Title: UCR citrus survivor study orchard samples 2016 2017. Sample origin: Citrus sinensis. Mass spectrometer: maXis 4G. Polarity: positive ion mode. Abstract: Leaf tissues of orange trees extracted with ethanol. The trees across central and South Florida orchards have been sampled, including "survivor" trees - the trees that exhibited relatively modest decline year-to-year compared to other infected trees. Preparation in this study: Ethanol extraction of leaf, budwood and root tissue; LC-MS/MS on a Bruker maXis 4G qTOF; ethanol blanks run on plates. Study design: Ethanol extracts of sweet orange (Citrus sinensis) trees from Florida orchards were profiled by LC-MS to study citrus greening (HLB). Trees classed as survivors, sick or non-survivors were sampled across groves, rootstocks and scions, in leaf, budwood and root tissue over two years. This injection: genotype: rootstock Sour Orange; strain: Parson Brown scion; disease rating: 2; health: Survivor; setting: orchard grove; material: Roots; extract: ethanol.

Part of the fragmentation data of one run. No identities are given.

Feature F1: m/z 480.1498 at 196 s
109.1008; 4% | 177.1640; 8% | 195.1334; 5% | 195.1789; 5% | 257.0676; 12% | 258.0701; 5% | 285.0634; 11% | 286.0659; 4% | 289.0502; 6% | 303.0702; 26% | 304.0747; 5% | 318.0961; 100% | 319.0988; 16% | 480.1504; 53%

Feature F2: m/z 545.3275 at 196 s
121.0990; 6% | 203.0479; 5% | 207.0608; 6% | 258.0509; 9% | 286.0429; 19% | 301.0692; 100% | 302.0731; 16% | 365.2654; 13% | 367.2849; 4% | 543.1009; 6% | 543.2024; 5% | 543.2551; 7% | 543.3091; 12% | 545.3274; 86%

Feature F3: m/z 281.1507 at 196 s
105.0385; 14% | 124.0630; 11% | 127.0398; 11% | 138.1316; 12% | 186.1246; 30% | 189.0814; 12% | 201.0724; 13% | 212.1260; 14% | 235.1109; 12% | 247.0039; 15% | 272.1547; 21% | 273.0877; 15% | 273.1531; 34% | 281.1496; 100%

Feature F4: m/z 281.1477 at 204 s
95.0839; 12% | 137.0646; 9% | 149.0755; 9% | 167.1037; 8% | 170.1011; 9% | 173.1314; 12% | 191.1188; 15% | 194.0902; 7% | 200.1242; 15% | 263.1209; 17% | 266.1419; 8% | 271.1428; 11% | 272.1474; 10% | 281.1493; 100%

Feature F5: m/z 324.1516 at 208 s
98.9741; 23% | 109.0268; 22% | 123.1168; 16% | 124.1203; 16% | 177.0057; 41% | 199.1194; 19% | 219.0095; 23% | 241.1089; 16% | 244.9924; 23% | 245.1257; 19% | 269.1401; 24% | 300.1440; 35% | 306.1449; 37% | 315.1449; 100%

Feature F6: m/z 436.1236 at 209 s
105.0328; 9% | 177.0540; 3% | 231.0497; 12% | 251.0582; 3% | 259.0433; 2% | 271.1324; 2% | 273.1462; 2% | 274.0690; 100% | 275.0757; 11% | 275.2351; 2% | 276.0744; 3% | 297.0591; 6% | 417.1607; 2% | 436.1193; 41%

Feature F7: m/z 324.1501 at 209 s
85.0260; 15% | 123.1162; 28% | 127.0346; 16% | 135.0804; 12% | 159.0001; 23% | 177.0057; 21% | 202.9826; 12% | 219.0104; 17% | 243.1018; 12% | 300.1415; 46% | 301.1474; 15% | 306.1375; 33% | 315.1456; 100% | 317.1603; 12%

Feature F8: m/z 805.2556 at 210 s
149.0588; 20% | 150.0616; 6% | 153.0166; 28% | 153.0540; 13% | 179.0328; 25% | 195.0276; 7% | 195.0648; 29% | 301.0671; 7% | 495.1270; 13% | 496.1320; 5% | 497.1435; 100% | 498.1476; 26% | 521.1497; 7% | 643.2062; 6%

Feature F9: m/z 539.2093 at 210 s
85.0270; 6% | 127.0368; 7% | 161.0777; 7% | 167.0331; 12% | 271.1278; 6% | 289.0490; 10% | 435.1600; 18% | 453.1751; 43% | 454.1738; 19% | 455.1585; 7% | 493.2393; 7% | 497.2336; 6% | 537.2690; 19% | 539.2091; 100%

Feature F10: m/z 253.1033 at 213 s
84.0496; 11% | 123.0388; 92% | 124.0426; 11% | 135.1153; 10% | 137.0546; 63% | 165.0517; 21% | 165.0861; 25% | 179.0687; 31% | 209.0974; 9% | 221.0509; 12% | 229.1056; 24% | 229.9805; 12% | 234.9450; 10% | 253.1033; 100%

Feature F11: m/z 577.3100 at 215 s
127.0370; 4% | 160.0735; 22% | 161.0788; 2% | 177.0554; 3% | 202.0855; 2% | 205.1259; 3% | 207.0648; 3% | 249.1096; 3% | 296.2565; 3% | 314.2705; 3% | 332.2764; 5% | 413.1813; 3% | 575.2148; 7% | 577.3116; 100%

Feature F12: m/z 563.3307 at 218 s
145.0970; 4% | 160.0738; 20% | 173.0974; 4% | 177.0543; 3% | 187.1082; 4% | 202.0838; 5% | 205.1198; 5% | 207.0630; 12% | 215.1030; 4% | 233.1136; 5% | 251.1291; 4% | 318.1005; 4% | 413.1752; 3% | 563.3317; 100%

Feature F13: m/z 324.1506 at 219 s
95.0468; 59% | 123.1170; 68% | 127.0352; 53% | 151.1100; 61% | 189.0554; 80% | 191.0209; 59% | 207.0680; 66% | 254.1403; 68% | 292.1409; 63% | 293.1552; 100% | 297.1108; 63% | 302.0627; 51% | 315.1383; 54% | 324.1488; 80%

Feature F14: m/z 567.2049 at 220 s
145.0482; 24% | 173.0987; 23% | 175.0381; 32% | 187.1108; 30% | 207.0621; 100% | 233.1202; 25% | 251.1275; 32% | 318.0954; 53% | 465.2204; 40% | 487.2285; 34% | 547.2560; 49% | 548.2482; 22% | 564.3376; 52% | 565.2562; 32%

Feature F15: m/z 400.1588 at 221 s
97.0303; 3% | 116.0501; 3% | 127.0349; 2% | 134.0592; 100% | 135.0619; 11% | 152.0687; 6% | 253.1448; 3% | 278.1173; 4% | 296.1107; 31% | 308.1538; 2% | 371.0989; 2% | 378.1281; 2% | 392.0858; 2% | 400.1582; 41%

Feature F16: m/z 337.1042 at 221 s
97.0268; 17% | 109.0642; 10% | 156.0361; 13% | 166.0479; 10% | 207.0598; 13% | 221.0468; 11% | 251.1077; 10% | 253.0525; 10% | 269.0845; 11% | 272.0792; 15% | 289.0900; 10% | 298.0342; 11% | 315.1353; 12% | 337.1039; 100%

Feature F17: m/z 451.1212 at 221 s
145.0468; 18% | 167.1433; 14% | 184.1235; 13% | 207.1371; 14% | 235.0973; 16% | 250.0557; 12% | 259.0851; 12% | 313.1318; 12% | 325.1578; 12% | 429.1497; 17% | 431.1578; 14% | 439.6896; 12% | 449.2072; 14% | 451.1199; 100%

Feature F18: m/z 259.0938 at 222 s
189.0540; 12% | 201.0557; 17% | 203.0701; 6% | 205.0439; 13% | 213.0549; 9% | 216.0815; 7% | 217.0486; 12% | 227.0701; 12% | 229.0489; 20% | 229.0842; 10% | 243.0483; 18% | 244.0751; 11% | 250.0939; 13% | 259.0963; 100%

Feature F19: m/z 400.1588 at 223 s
116.0487; 4% | 134.0582; 100% | 135.0648; 9% | 152.0690; 5% | 189.0509; 4% | 243.0518; 4% | 296.1092; 17% | 297.1118; 5% | 313.0583; 3% | 339.8154; 4% | 360.0923; 4% | 369.1057; 7% | 389.1529; 4% | 400.1633; 43%

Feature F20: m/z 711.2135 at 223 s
127.0373; 4% | 191.0936; 4% | 207.0644; 5% | 314.0424; 4% | 360.0489; 3% | 372.0822; 4% | 375.0695; 30% | 376.0760; 4% | 390.0958; 7% | 391.0869; 3% | 405.1172; 100% | 406.1208; 19% | 709.3483; 4% | 711.2097; 35%

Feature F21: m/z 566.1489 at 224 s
105.0166; 7% | 127.0371; 9% | 231.0506; 7% | 249.0581; 7% | 257.0660; 9% | 265.2552; 7% | 283.2598; 16% | 285.0603; 8% | 301.0692; 27% | 303.0745; 17% | 318.0963; 100% | 319.0987; 18% | 563.2439; 9% | 566.1507; 66%

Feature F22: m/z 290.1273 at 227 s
105.0345; 2% | 130.0643; 33% | 132.0492; 2% | 161.0675; 7% | 170.9910; 2% | 206.0950; 2% | 218.1019; 3% | 220.9943; 3% | 231.0921; 3% | 233.1043; 32% | 234.1103; 3% | 246.1232; 3% | 273.0558; 3% | 290.1287; 100%

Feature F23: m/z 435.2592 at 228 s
105.0327; 100% | 125.0958; 40% | 135.1131; 13% | 137.1347; 17% | 179.0333; 14% | 244.0725; 13% | 251.0616; 20% | 257.1001; 24% | 269.0628; 13% | 275.1116; 80% | 279.0376; 20% | 297.0590; 26% | 356.0912; 17% | 381.2306; 24%

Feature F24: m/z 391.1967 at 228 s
99.0419; 4% | 101.0579; 10% | 111.0417; 13% | 123.0813; 4% | 129.0569; 6% | 147.0455; 5% | 187.0955; 100% | 188.0979; 5% | 227.1234; 4% | 245.1380; 40% | 246.1430; 4% | 373.1832; 48% | 374.1805; 9% | 377.0827; 6%

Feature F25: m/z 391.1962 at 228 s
129.0568; 5% | 135.1153; 5% | 140.0682; 4% | 187.0964; 100% | 188.0992; 7% | 229.1338; 4% | 245.1371; 18% | 331.0889; 6% | 367.1146; 5% | 373.1840; 38% | 374.1847; 5% | 377.0818; 6% | 387.7332; 4% | 389.1169; 4%

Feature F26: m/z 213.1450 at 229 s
84.9605; 11% | 101.0581; 8% | 123.0737; 6% | 125.9864; 13% | 143.9981; 6% | 147.0778; 6% | 149.1443; 6% | 155.0474; 8% | 156.1046; 9% | 177.0875; 8% | 180.0889; 8% | 184.9694; 7% | 187.0478; 8% | 213.1440; 100%

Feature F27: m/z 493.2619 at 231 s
127.0378; 15% | 133.0986; 9% | 179.1450; 13% | 197.1536; 8% | 245.0803; 12% | 267.0609; 11% | 287.1649; 16% | 305.1739; 30% | 323.1822; 35% | 324.1889; 11% | 341.1890; 100% | 342.1935; 14% | 359.2056; 31% | 491.1807; 10%

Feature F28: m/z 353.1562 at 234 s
87.0474; 2% | 125.0969; 5% | 179.1384; 2% | 183.1008; 2% | 185.0407; 12% | 186.0390; 3% | 217.0468; 2% | 291.0902; 3% | 297.1444; 2% | 308.2504; 2% | 346.0937; 3% | 351.0794; 4% | 351.2132; 4% | 353.1562; 100%

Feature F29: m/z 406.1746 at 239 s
127.0367; 10% | 165.0619; 12% | 165.0897; 100% | 173.0456; 11% | 217.0745; 14% | 260.1547; 19% | 273.1441; 11% | 282.1471; 19% | 337.2091; 10% | 363.1786; 15% | 375.1785; 16% | 381.1899; 21% | 397.1712; 61% | 397.6685; 29%

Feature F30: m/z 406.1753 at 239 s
81.0325; 18% | 137.0588; 26% | 165.0889; 100% | 251.1535; 22% | 273.1446; 50% | 282.1494; 39% | 335.1877; 17% | 353.1988; 22% | 363.1768; 18% | 374.1794; 19% | 388.1686; 17% | 397.1664; 89% | 397.6695; 33% | 406.1771; 52%

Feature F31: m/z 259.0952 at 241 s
111.9604; 4% | 173.0633; 5% | 177.0531; 5% | 187.0354; 9% | 189.0547; 13% | 202.0251; 4% | 217.0444; 10% | 226.0606; 4% | 227.0702; 8% | 229.0528; 16% | 234.9386; 5% | 237.1025; 5% | 252.9566; 6% | 259.0966; 100%

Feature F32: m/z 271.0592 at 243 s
89.0617; 7% | 97.0603; 7% | 109.0993; 6% | 121.1056; 9% | 151.0398; 10% | 189.1582; 6% | 207.0412; 6% | 214.2049; 7% | 226.1690; 7% | 229.1019; 8% | 237.0224; 7% | 263.1404; 11% | 269.2242; 7% | 271.0586; 100%

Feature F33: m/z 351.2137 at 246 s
97.0608; 3% | 99.0781; 3% | 124.0771; 3% | 134.9974; 3% | 137.0600; 2% | 180.0843; 3% | 222.1083; 2% | 229.0902; 3% | 238.9602; 3% | 278.1355; 3% | 308.1209; 3% | 321.0440; 3% | 349.1277; 3% | 351.2119; 100%

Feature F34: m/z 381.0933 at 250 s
97.0703; 8% | 97.1012; 7% | 167.0324; 6% | 230.0306; 6% | 265.0663; 7% | 277.1787; 19% | 282.3356; 6% | 347.1272; 9% | 351.0418; 7% | 366.0700; 12% | 371.6541; 7% | 379.0775; 6% | 379.2358; 32% | 381.0938; 100%

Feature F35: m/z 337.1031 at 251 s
81.0695; 8% | 86.0306; 5% | 95.0506; 6% | 119.0851; 6% | 217.0921; 7% | 219.1767; 9% | 273.0829; 6% | 294.9092; 6% | 307.0594; 6% | 319.1230; 6% | 321.2566; 6% | 326.2170; 7% | 335.2381; 5% | 337.1057; 100%

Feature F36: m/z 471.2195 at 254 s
129.0540; 1% | 135.0784; 1% | 140.0615; 1% | 187.0975; 1% | 227.0874; 14% | 228.0922; 2% | 245.1369; 5% | 267.1189; 7% | 268.1219; 1% | 323.1841; 1% | 413.1721; 1% | 469.2093; 1% | 471.2195; 100%

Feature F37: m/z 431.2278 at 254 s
83.0461; 9% | 129.0516; 17% | 169.0841; 9% | 181.0461; 9% | 187.0465; 8% | 187.0964; 14% | 244.9970; 8% | 245.1374; 17% | 271.1295; 10% | 307.1453; 11% | 373.1841; 9% | 421.1451; 7% | 428.2824; 9% | 431.2245; 100%

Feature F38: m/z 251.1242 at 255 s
123.0763; 9% | 158.1503; 7% | 159.1160; 7% | 163.0136; 6% | 184.9752; 10% | 186.0183; 9% | 193.1129; 8% | 226.9322; 8% | 231.1129; 7% | 234.9474; 6% | 235.0693; 13% | 247.9560; 11% | 251.1248; 100%

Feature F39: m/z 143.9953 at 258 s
87.0084; 67% | 120.0198; 69% | 122.0167; 100% | 133.9747; 94% | 135.8732; 31%

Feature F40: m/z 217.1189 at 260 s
81.0719; 3% | 86.0681; 3% | 95.0866; 2% | 96.0857; 4% | 106.0740; 2% | 120.0885; 2% | 137.1355; 3% | 159.1243; 3% | 162.1341; 10% | 179.9207; 2% | 180.1454; 19% | 191.0278; 2% | 198.1548; 3% | 217.1178; 100%

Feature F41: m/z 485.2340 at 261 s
145.0473; 1% | 285.1382; 1% | 295.1211; 1% | 313.1317; 2% | 339.1781; 3% | 343.1921; 1% | 381.1875; 6% | 399.1983; 53% | 400.2019; 11% | 401.2033; 1% | 430.7003; 1% | 482.2275; 1% | 482.7328; 1% | 485.2351; 100%

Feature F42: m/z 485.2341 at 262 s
127.0310; 1% | 161.1329; 2% | 267.1261; 1% | 271.1194; 1% | 313.1315; 1% | 339.1779; 2% | 355.1398; 1% | 381.1851; 4% | 399.0869; 1% | 399.1987; 48% | 400.2012; 8% | 401.2053; 1% | 482.7379; 1% | 485.2340; 100%

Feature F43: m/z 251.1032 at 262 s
142.9996; 7% | 158.9950; 6% | 177.0040; 15% | 177.0843; 6% | 181.0687; 8% | 185.0658; 6% | 187.0800; 16% | 190.0744; 19% | 199.0782; 59% | 208.0852; 100% | 211.0829; 6% | 217.0870; 8% | 242.1012; 12% | 251.1058; 32%

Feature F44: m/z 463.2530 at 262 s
95.0849; 4% | 119.0841; 4% | 127.0380; 5% | 161.1325; 9% | 179.1399; 14% | 197.1515; 6% | 237.1491; 4% | 287.1629; 6% | 305.1720; 20% | 323.1840; 54% | 324.1872; 8% | 341.1948; 100% | 342.1990; 16% | 359.2027; 12%

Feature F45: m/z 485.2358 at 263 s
121.1026; 2% | 159.0229; 2% | 161.1251; 2% | 205.1331; 3% | 295.1281; 2% | 296.1190; 2% | 313.1396; 2% | 381.1946; 6% | 399.1987; 90% | 400.1975; 13% | 401.2001; 2% | 411.1960; 2% | 483.3132; 2% | 485.2349; 100%

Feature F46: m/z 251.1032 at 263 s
138.0221; 14% | 145.0521; 25% | 158.9931; 16% | 178.0720; 16% | 184.0072; 13% | 189.0018; 16% | 190.0953; 15% | 199.0792; 49% | 200.0872; 14% | 202.0858; 14% | 208.0828; 100% | 217.0878; 29% | 224.1138; 14% | 251.1026; 25%

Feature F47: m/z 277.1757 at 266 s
142.0757; 4% | 149.0869; 4% | 152.9529; 4% | 198.9551; 6% | 216.9375; 11% | 224.9185; 4% | 226.9358; 5% | 230.2080; 4% | 234.0454; 5% | 234.9509; 30% | 241.0500; 5% | 252.9609; 6% | 254.9492; 4% | 277.1755; 100%

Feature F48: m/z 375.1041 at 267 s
145.0267; 10% | 202.1114; 10% | 271.0620; 11% | 286.0824; 21% | 314.0789; 23% | 329.6571; 10% | 330.1363; 11% | 330.1725; 15% | 342.6583; 14% | 359.0698; 11% | 360.0762; 25% | 372.6795; 73% | 373.1775; 19% | 375.1071; 100%

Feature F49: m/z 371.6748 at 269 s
181.0150; 4% | 327.0448; 4% | 327.1541; 3% | 328.0609; 3% | 335.6666; 3% | 340.6626; 6% | 343.0810; 21% | 344.0835; 4% | 349.6643; 9% | 350.1607; 3% | 357.1012; 3% | 358.1011; 4% | 362.6658; 4% | 371.6748; 100%

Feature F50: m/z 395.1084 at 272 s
128.0560; 3% | 129.0695; 3% | 149.0076; 3% | 177.0509; 4% | 185.0273; 3% | 197.1428; 3% | 215.0826; 3% | 241.8130; 4% | 242.8184; 3% | 365.0666; 16% | 375.1106; 3% | 375.1398; 3% | 384.0897; 3% | 395.1097; 100%

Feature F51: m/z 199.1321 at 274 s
111.0401; 8% | 134.9896; 8% | 138.9508; 7% | 153.0310; 8% | 156.9662; 13% | 163.1104; 9% | 163.1288; 9% | 167.0523; 10% | 174.9711; 100% | 175.9637; 11% | 177.9775; 8% | 181.1190; 24% | 181.9841; 8% | 194.9997; 7%

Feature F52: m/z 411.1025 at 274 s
121.0993; 4% | 171.0882; 3% | 186.1075; 4% | 242.0321; 4% | 245.0839; 3% | 256.8894; 6% | 275.9041; 5% | 311.2455; 4% | 325.1399; 4% | 381.0559; 34% | 382.0561; 7% | 396.0841; 6% | 406.0126; 4% | 411.1048; 100%

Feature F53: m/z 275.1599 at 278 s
115.0724; 6% | 119.0852; 6% | 133.1010; 5% | 181.0620; 6% | 199.9631; 7% | 211.9873; 6% | 234.9500; 12% | 247.1012; 6% | 252.9579; 9% | 253.0042; 6% | 257.9648; 6% | 262.1126; 6% | 264.0700; 6% | 275.1595; 100%

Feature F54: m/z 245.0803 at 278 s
147.0424; 10% | 152.0605; 10% | 159.0442; 6% | 175.0324; 7% | 189.0556; 11% | 200.9532; 8% | 203.0333; 12% | 219.0815; 7% | 222.0768; 7% | 222.9358; 6% | 229.0847; 7% | 232.0644; 7% | 232.0875; 8% | 245.0809; 100%

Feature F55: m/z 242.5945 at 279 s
97.0999; 14% | 115.0264; 15% | 131.0026; 16% | 140.9842; 19% | 171.0851; 17% | 173.0115; 19% | 188.0792; 12% | 191.0203; 32% | 202.9837; 14% | 209.0253; 13% | 219.0118; 13% | 222.0829; 100% | 224.1100; 13% | 231.0887; 33%

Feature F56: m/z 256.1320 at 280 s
105.0320; 61% | 105.0708; 35% | 106.0752; 18% | 135.0796; 100% | 139.0756; 17% | 161.0581; 22% | 171.0343; 14% | 177.1573; 14% | 203.9453; 14% | 211.1209; 14% | 213.0862; 27% | 224.0970; 16% | 229.0525; 14% | 252.9682; 22%

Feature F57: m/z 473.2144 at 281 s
81.0684; 21% | 174.0619; 21% | 175.0766; 17% | 199.0690; 18% | 259.1000; 19% | 277.2100; 21% | 279.1070; 19% | 295.2208; 17% | 311.0789; 17% | 339.1897; 22% | 413.1954; 25% | 427.2069; 17% | 451.8660; 17% | 473.2165; 100%

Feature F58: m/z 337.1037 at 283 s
95.0824; 12% | 97.0605; 11% | 119.0804; 14% | 157.0682; 11% | 165.0368; 13% | 195.0774; 15% | 214.0593; 11% | 251.0840; 11% | 262.1254; 14% | 268.1360; 12% | 273.1893; 13% | 282.0981; 20% | 298.8883; 13% | 337.0991; 100%

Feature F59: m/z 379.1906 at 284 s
95.0103; 17% | 95.0275; 4% | 135.1140; 4% | 159.0060; 100% | 160.0096; 8% | 263.0045; 4% | 321.1140; 4% | 327.9223; 5% | 337.0669; 11% | 338.0701; 5% | 345.3060; 6% | 351.1652; 3% | 362.0790; 4% | 379.1879; 19%

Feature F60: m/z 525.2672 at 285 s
121.0986; 6% | 123.1124; 7% | 133.0988; 15% | 135.1178; 7% | 147.1179; 12% | 151.1107; 9% | 203.1417; 7% | 245.1271; 6% | 259.2065; 36% | 277.1687; 10% | 277.2137; 100% | 278.2177; 42% | 471.2317; 7% | 506.1634; 9%
